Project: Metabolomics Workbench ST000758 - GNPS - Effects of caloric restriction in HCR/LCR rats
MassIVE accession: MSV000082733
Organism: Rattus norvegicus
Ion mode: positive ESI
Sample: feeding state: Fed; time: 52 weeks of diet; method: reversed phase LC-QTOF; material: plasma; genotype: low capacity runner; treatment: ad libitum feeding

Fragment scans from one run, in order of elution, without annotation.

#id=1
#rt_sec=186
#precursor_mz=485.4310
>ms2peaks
[100.1124, 100]
[323.2271, 83]
[324.2296, 50]
[307.2366, 27]
[341.2292, 23]
[450.3700, 20]
[425.0555, 19]
[342.2430, 11]
[277.0001, 10]
[425.3547, 10]
[83.0844, 8]
[425.3262, 6]
[184.0678, 6]
[384.2429, 6]
[172.9683, 4]

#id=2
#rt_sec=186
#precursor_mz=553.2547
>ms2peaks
[553.2551, 100]
[184.0729, 11]
[419.1809, 4]
[185.0777, 2]
[535.3938, 1]
[551.6259, 1]
[551.4651, 1]

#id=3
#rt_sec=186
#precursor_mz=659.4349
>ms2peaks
[659.4420, 100]
[184.0730, 23]
[219.1723, 2]
[124.9971, 2]
[383.3346, 1]
[368.9456, 1]
[129.1024, 1]

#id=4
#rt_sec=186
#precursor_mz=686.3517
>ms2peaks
[669.3322, 100]
[613.2646, 32]
[369.1822, 8]
[557.2062, 4]
[651.4598, 3]
[503.3609, 3]
[313.1208, 3]
[367.3329, 3]
[391.2922, 3]
[184.0714, 2]
[431.0840, 2]

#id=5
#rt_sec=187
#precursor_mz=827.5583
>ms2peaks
[809.5453, 100]
[184.0732, 23]
[791.5308, 15]
[732.4576, 9]
[705.4656, 8]
[663.4628, 8]
[791.5636, 5]
[707.4446, 4]
[707.4684, 4]
[532.2785, 3]
[650.3771, 3]
[767.4774, 3]
[768.4567, 3]
[701.4437, 2]
[709.4696, 2]

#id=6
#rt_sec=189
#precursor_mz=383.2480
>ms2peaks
[323.2257, 100]
[341.2368, 35]
[383.2532, 27]
[359.2458, 3]

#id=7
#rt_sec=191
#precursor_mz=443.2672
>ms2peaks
[323.2247, 100]
[443.2665, 47]
[383.2471, 40]
[341.2364, 34]
[309.2099, 28]
[327.2222, 13]
[401.2621, 11]
[359.2437, 3]

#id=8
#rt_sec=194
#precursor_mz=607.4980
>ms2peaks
[607.4946, 100]
[323.2252, 93]
[341.2332, 34]
[435.2540, 19]
[478.3313, 14]
[434.7529, 12]
[219.1771, 7]
[547.2377, 5]
[393.0919, 4]
[479.3279, 4]
[605.5981, 4]
[563.4036, 4]
[464.7447, 3]
[435.2915, 2]
[373.1681, 2]
[590.4434, 2]

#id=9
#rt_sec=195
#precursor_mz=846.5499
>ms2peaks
[846.5514, 100]
[828.5336, 18]
[184.0727, 15]
[829.3418, 3]
[646.4049, 2]
[792.5135, 2]
[810.5177, 2]
[787.4988, 2]
[796.5500, 2]
[702.4438, 2]
[784.5565, 1]
[620.3840, 1]
[551.2424, 1]
[788.5316, 1]
[660.4216, 1]
[634.4161, 1]
[814.5655, 1]
[690.4355, 1]
[843.8221, 1]
[728.5070, 1]
[728.4584, 1]

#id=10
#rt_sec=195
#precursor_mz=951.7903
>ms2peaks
[667.5156, 100]
[951.7885, 28]
[607.4985, 10]
[891.7691, 9]
[685.5316, 5]
[309.2115, 3]
[323.2232, 3]
[341.2361, 2]

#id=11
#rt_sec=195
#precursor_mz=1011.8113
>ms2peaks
[1011.8093, 100]
[667.5186, 94]
[727.5409, 13]
[951.7851, 5]
[685.5270, 4]
[309.2102, 3]
[653.4979, 3]
[635.4970, 3]
[383.2449, 2]

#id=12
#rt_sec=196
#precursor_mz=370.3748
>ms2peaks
[311.2932, 100]
[311.3245, 3]
[335.3330, 2]

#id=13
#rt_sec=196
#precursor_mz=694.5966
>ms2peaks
[350.3068, 100]
[367.2795, 9]
[694.5897, 7]
[579.5396, 7]
[184.0739, 7]
[659.4564, 6]
[579.5187, 4]
[590.3613, 2]
[552.4063, 2]

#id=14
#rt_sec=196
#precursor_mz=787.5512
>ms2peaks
[787.5435, 100]
[443.2720, 34]
[667.5234, 18]
[727.5327, 14]
[309.2083, 6]
[607.4954, 5]
[184.0758, 5]
[769.5010, 4]
[653.4869, 4]
[327.2204, 3]
[383.2421, 3]
[727.4586, 3]
[770.5173, 2]
[668.5096, 2]
[401.2593, 2]
[443.3214, 2]
[461.2831, 1]
[653.5210, 1]
[402.1968, 1]
[635.4895, 1]
[185.0747, 1]
[367.3410, 1]
[685.5302, 1]
[384.1721, 1]
[323.2299, 1]

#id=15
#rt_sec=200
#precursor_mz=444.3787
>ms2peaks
[444.3806, 100]
[59.0625, 66]
[324.2297, 19]
[427.3530, 8]
[310.2141, 6]
[323.2239, 5]
[409.3515, 5]
[342.2333, 5]
[384.2538, 4]
[184.0701, 4]
[402.2695, 3]
[328.2267, 2]
[342.2521, 2]
[341.2435, 2]
[391.3303, 2]
[402.2526, 1]
[426.3421, 1]

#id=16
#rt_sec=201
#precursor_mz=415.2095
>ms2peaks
[415.2087, 100]
[333.1762, 14]
[184.0721, 13]
[351.1845, 11]
[119.0852, 10]
[303.0811, 7]
[398.2061, 5]
[362.3470, 4]
[355.2645, 4]
[397.7755, 3]
[397.2696, 2]
[379.3161, 2]
[352.2021, 2]
[155.0679, 2]
[86.1056, 2]
[124.9985, 2]

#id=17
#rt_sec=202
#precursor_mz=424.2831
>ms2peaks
[407.3253, 100]
[184.0745, 81]
[149.0214, 70]
[424.2840, 65]
[239.1465, 63]
[237.1511, 32]
[323.2364, 20]
[341.2410, 18]
[325.2878, 18]
[323.2228, 18]
[133.0835, 16]
[406.2385, 15]
[310.1340, 13]
[266.1585, 12]
[69.0759, 10]
[89.0600, 8]
[278.0004, 4]
[234.0909, 4]
[177.1060, 3]

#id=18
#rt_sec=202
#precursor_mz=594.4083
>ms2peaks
[594.4133, 100]
[184.0727, 33]
[457.0041, 8]
[577.4741, 7]
[559.4590, 7]
[559.4288, 6]
[534.3325, 6]
[505.3391, 6]
[577.4923, 4]
[279.2353, 4]
[383.3247, 4]
[559.3978, 3]
[147.1144, 2]
[86.0961, 2]
[559.4830, 1]
[541.4698, 1]
[479.3257, 1]
[250.1888, 1]

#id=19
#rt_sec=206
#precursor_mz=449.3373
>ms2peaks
[449.3352, 100]
[59.0628, 76]
[432.3383, 6]
[431.3064, 4]
[431.3621, 4]
[86.1005, 3]
[59.0828, 3]
[414.3372, 3]
[123.1174, 2]

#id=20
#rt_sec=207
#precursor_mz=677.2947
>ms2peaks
[184.0744, 100]
[642.4368, 83]
[617.3227, 61]
[506.3690, 55]
[513.2506, 37]
[369.3495, 31]
[119.0864, 18]
[370.3741, 16]

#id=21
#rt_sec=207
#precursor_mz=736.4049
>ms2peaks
[736.4090, 100]
[676.3865, 22]
[719.4574, 14]
[100.1135, 11]
[677.3884, 9]
[718.4761, 9]
[184.0730, 8]
[637.3429, 7]
[353.1920, 5]
[637.3661, 4]
[718.5196, 4]
[701.4691, 4]
[553.4136, 3]
[369.3419, 3]
[706.4514, 2]
[637.3102, 2]
[501.3018, 2]
[337.2741, 2]
[676.4278, 1]
[553.3638, 1]

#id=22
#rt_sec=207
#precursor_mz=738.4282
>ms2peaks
[102.1291, 100]
[348.3268, 23]
[331.2448, 21]
[184.0720, 20]
[555.3979, 17]
[721.4791, 14]
[703.4760, 14]
[678.3728, 14]
[295.2379, 14]
[653.4840, 14]
[313.2307, 11]
[679.3823, 10]
[679.3988, 10]
[353.1934, 10]
[348.2692, 10]
[88.1105, 9]
[397.2936, 8]
[313.2686, 7]
[313.2511, 7]
[100.1120, 7]
[341.2957, 5]

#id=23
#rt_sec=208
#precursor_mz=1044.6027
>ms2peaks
[637.3061, 100]
[654.3326, 56]
[1044.5902, 11]
[391.2885, 5]
[581.2340, 3]
[654.4103, 2]

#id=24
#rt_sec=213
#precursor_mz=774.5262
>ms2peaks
[774.5284, 100]
[184.0729, 13]
[756.5217, 11]
[714.4911, 2]
[384.3329, 1]
[383.3311, 1]
[674.4417, 1]
[391.2850, 1]
[367.3553, 1]
[714.4519, 1]
[739.4982, 1]
[738.5161, 1]

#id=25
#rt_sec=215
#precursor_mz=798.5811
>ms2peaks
[780.5507, 100]
[391.2838, 91]
[184.0732, 22]
[149.0230, 17]
[279.1585, 9]
[167.0335, 7]
[762.5500, 4]
[261.1461, 3]
[408.3094, 3]

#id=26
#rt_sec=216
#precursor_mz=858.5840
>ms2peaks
[858.5827, 100]
[840.5710, 24]
[184.0727, 12]
[822.5572, 8]
[740.4828, 2]
[662.4362, 1]
[804.5458, 1]

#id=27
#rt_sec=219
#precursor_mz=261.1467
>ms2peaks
[98.9766, 100]
[158.9960, 29]
[159.9988, 24]
[160.0362, 20]
[201.0241, 18]
[141.0043, 17]
[99.9809, 16]
[261.1458, 15]
[141.0389, 14]
[140.0004, 14]
[201.0626, 12]
[159.0333, 8]
[226.1791, 8]
[177.0440, 7]
[178.0465, 4]
[116.9838, 4]
[158.0116, 4]
[71.9521, 3]
[116.9910, 3]
[244.1218, 3]
[56.9652, 3]
[219.0157, 3]
[200.9869, 3]
[201.0490, 3]
[155.0847, 3]
[140.9881, 2]
[140.0068, 2]
[99.9750, 2]

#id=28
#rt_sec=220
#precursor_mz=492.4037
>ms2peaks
[102.1277, 100]
[475.2964, 80]
[363.1721, 60]
[419.2391, 43]
[492.4015, 35]
[307.1086, 28]
[251.0475, 17]
[100.1111, 5]
[369.0151, 4]
[432.1486, 3]
[184.0721, 3]
[60.0847, 3]
[336.1168, 3]
[325.2048, 3]
[457.3427, 2]

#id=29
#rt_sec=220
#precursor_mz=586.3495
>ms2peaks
[569.3299, 100]
[491.3758, 76]
[569.3805, 61]
[119.0854, 36]
[369.3549, 35]
[367.3426, 26]
[195.0355, 12]
[568.4509, 10]
[369.3770, 9]
[313.1660, 9]
[439.3438, 8]
[569.4705, 8]
[135.0801, 7]
[289.2607, 6]
[133.0635, 5]
[551.3959, 5]
[196.1142, 4]
[478.3217, 4]
[229.1455, 4]
[509.3753, 3]
[263.1276, 3]
[467.3816, 3]
[147.1160, 3]
[161.1342, 3]
[385.3512, 3]
[133.0987, 3]
[196.0356, 3]
[171.1162, 3]
[551.4290, 2]
[203.1084, 2]
[199.1175, 2]

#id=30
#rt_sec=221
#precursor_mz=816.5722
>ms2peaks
[816.5734, 100]
[798.5638, 24]
[184.0731, 14]
[780.5486, 1]
[716.4911, 1]
[813.9600, 1]

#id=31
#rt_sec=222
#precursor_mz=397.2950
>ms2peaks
[397.2893, 100]
[337.2422, 35]
[323.2271, 33]
[149.0253, 23]
[341.2382, 22]
[355.2532, 21]
[150.0262, 20]
[380.2152, 17]
[173.0394, 11]
[256.9646, 10]
[285.1685, 9]
[100.1143, 9]
[155.0362, 9]
[337.2000, 6]
[95.0850, 3]
[109.0998, 2]
[59.0632, 2]
[88.1124, 1]
[55.0600, 1]

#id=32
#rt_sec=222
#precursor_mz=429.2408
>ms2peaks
[429.2379, 100]
[184.0739, 16]
[412.3169, 12]
[125.0000, 7]
[369.1919, 6]
[309.0386, 3]
[185.0741, 3]
[358.3682, 2]
[177.0899, 2]
[59.0610, 1]
[165.0860, 1]
[59.0665, 1]

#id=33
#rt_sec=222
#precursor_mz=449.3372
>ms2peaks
[449.3367, 100]
[59.0626, 81]
[184.0777, 6]
[426.3639, 3]
[58.9087, 2]

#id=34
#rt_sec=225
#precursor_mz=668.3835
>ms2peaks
[651.3556, 100]
[668.3799, 21]
[595.2932, 12]
[353.1880, 9]
[383.3214, 3]
[615.4721, 2]

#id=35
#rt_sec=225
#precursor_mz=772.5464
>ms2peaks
[754.5365, 100]
[772.5443, 79]
[184.0731, 24]
[414.2711, 3]
[413.2689, 3]

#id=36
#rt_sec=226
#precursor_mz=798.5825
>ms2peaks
[391.2842, 100]
[149.0234, 22]
[780.5477, 20]
[184.0737, 12]
[279.1591, 9]
[167.0339, 7]
[762.5508, 4]
[261.1476, 3]
[408.3085, 3]
[113.1330, 3]

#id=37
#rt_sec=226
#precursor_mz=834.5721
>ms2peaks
[817.5476, 100]
[834.5737, 39]
[761.4817, 16]
[632.3335, 10]
[576.2688, 9]
[688.3981, 8]
[660.3998, 7]
[772.5235, 4]
[716.4643, 3]
[336.1912, 3]
[219.1741, 3]
[470.2273, 3]
[554.3573, 3]
[498.2957, 3]
[705.4230, 3]
[526.2904, 2]
[604.3417, 2]
[599.3806, 2]

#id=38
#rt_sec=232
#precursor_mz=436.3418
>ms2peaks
[436.3435, 100]
[149.0248, 41]
[391.2893, 31]
[391.2712, 27]
[383.3375, 18]
[184.0745, 18]
[167.0347, 17]
[401.2598, 11]
[365.3127, 10]
[261.1432, 9]
[57.0722, 9]
[365.2366, 8]
[279.1680, 7]
[234.1858, 6]
[133.0880, 5]
[271.1075, 4]
[71.0879, 4]
[401.3404, 3]
[81.0293, 2]

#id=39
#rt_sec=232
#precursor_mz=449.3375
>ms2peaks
[449.3377, 100]
[59.0631, 78]
[392.1811, 2]
[389.1590, 2]
[58.8882, 2]
[444.4049, 2]
[407.3425, 2]

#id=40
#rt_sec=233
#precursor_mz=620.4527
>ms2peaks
[369.3519, 100]
[585.4210, 10]
[518.3125, 10]
[230.2476, 8]
[367.3316, 7]
[525.2234, 7]
[555.2642, 6]
[525.2023, 5]
[252.0812, 5]
[161.1310, 4]
[603.4266, 4]
[383.3309, 4]
[370.3500, 4]
[243.2149, 3]
[370.3722, 3]
[184.0777, 3]
[175.1461, 3]
[135.1113, 3]
[371.3534, 2]
[603.3953, 2]
[540.4321, 2]
[147.1170, 2]
